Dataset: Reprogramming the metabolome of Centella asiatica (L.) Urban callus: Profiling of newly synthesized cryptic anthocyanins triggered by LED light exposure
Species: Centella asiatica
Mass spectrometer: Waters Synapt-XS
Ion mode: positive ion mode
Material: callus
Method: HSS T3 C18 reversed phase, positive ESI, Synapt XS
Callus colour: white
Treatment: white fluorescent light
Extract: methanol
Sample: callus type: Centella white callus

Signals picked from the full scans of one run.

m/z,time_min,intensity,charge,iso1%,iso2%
496.389,14.89,9.9e2,-,-,-
496.386,14.90,1.1e3,-,-,-
426.361,15.11,1.1e3,-,-,-
470.392,15.11,8.9e2,1,25,-
421.273,15.12,2.4e3,1,18,5
399.290,15.12,1.7e3,1,25,-
611.915,15.17,1.1e3,2,65,-
567.886,15.18,1.2e3,2,61,-
589.902,15.18,1.1e3,2,71,-
545.872,15.19,1.1e3,2,69,-
523.857,15.20,1.2e3,2,74,-
301.168,15.25,3.6e3,1,18,-
279.186,15.25,4.5e4,1,17,2
205.105,15.25,3.4e3,1,14,-
342.201,15.25,2.0e3,1,19,-
149.037,15.25,1.9e3,1,15,-
359.272,15.26,9.0e2,-,-,-
575.559,15.43,9.0e2,-,-,-
247.190,15.47,4.5e3,-,-,-
359.275,15.53,1.3e3,1,24,-
324.320,15.56,9.4e2,-,-,-
375.285,15.59,1.4e3,-,-,-
419.316,15.61,1.1e3,1,24,-
359.275,15.70,1.1e3,1,26,-
270.304,15.73,1.6e3,1,20,-
512.465,15.82,1.3e3,-,-,-
429.360,15.82,1.0e3,-,-,-
556.494,15.82,8.7e2,-,-,-
468.434,15.82,1.4e3,-,-,-
424.403,15.83,9.7e2,1,29,-
908.636,15.88,1.1e3,1,54,28
952.674,15.88,9.7e2,-,-,-
864.611,15.89,9.8e2,-,-,-
319.316,15.89,8.2e2,-,-,-
363.344,15.91,8.7e2,-,-,-
267.293,15.92,9.6e2,-,-,-
166.113,15.94,8.8e2,-,-,-
575.558,15.95,2.0e3,-,-,-
251.070,15.95,1.9e3,1,14,-
292.101,15.95,1.5e3,1,21,-
279.120,15.98,3.7e3,-,-,-
171.166,16.00,8.2e2,-,-,-
256.287,16.10,8.4e2,-,-,-
185.003,17.98,3.2e3,-,-,-
226.033,17.98,2.4e3,-,-,-
247.190,17.99,2.7e5,1,13,1
165.129,17.99,1.6e4,1,9,-
230.161,17.99,3.6e3,-,-,-
289.205,17.99,3.5e3,-,-,-
432.209,17.99,2.7e3,1,23,-
206.159,17.99,2.5e3,-,-,-
350.147,17.99,2.2e3,-,-,-
183.142,17.99,2.1e3,-,-,-
364.279,17.99,1.3e3,-,-,-
330.234,17.99,1.2e3,-,-,-
288.171,17.99,1.1e3,-,-,-
353.252,17.99,9.6e2,-,-,-
224.172,17.99,7.2e3,-,-,-
370.279,17.99,5.8e3,1,20,-
288.219,17.99,4.6e3,-,-,-
265.201,17.99,2.4e3,1,14,-
166.114,17.99,1.2e3,-,-,-
276.219,17.99,1.0e3,-,-,-
271.191,17.99,9.2e2,-,-,-
226.033,18.00,2.6e3,1,13,44
151.048,18.00,1.4e3,-,-,-
192.082,18.00,8.4e2,-,-,-
167.028,18.01,3.0e3,-,-,-
185.002,18.01,2.9e3,1,11,40
208.060,18.01,1.8e3,1,13,-
183.002,18.01,1.1e3,-,-,-
279.120,18.13,2.1e3,1,24,-
200.007,18.49,8.7e2,-,-,-
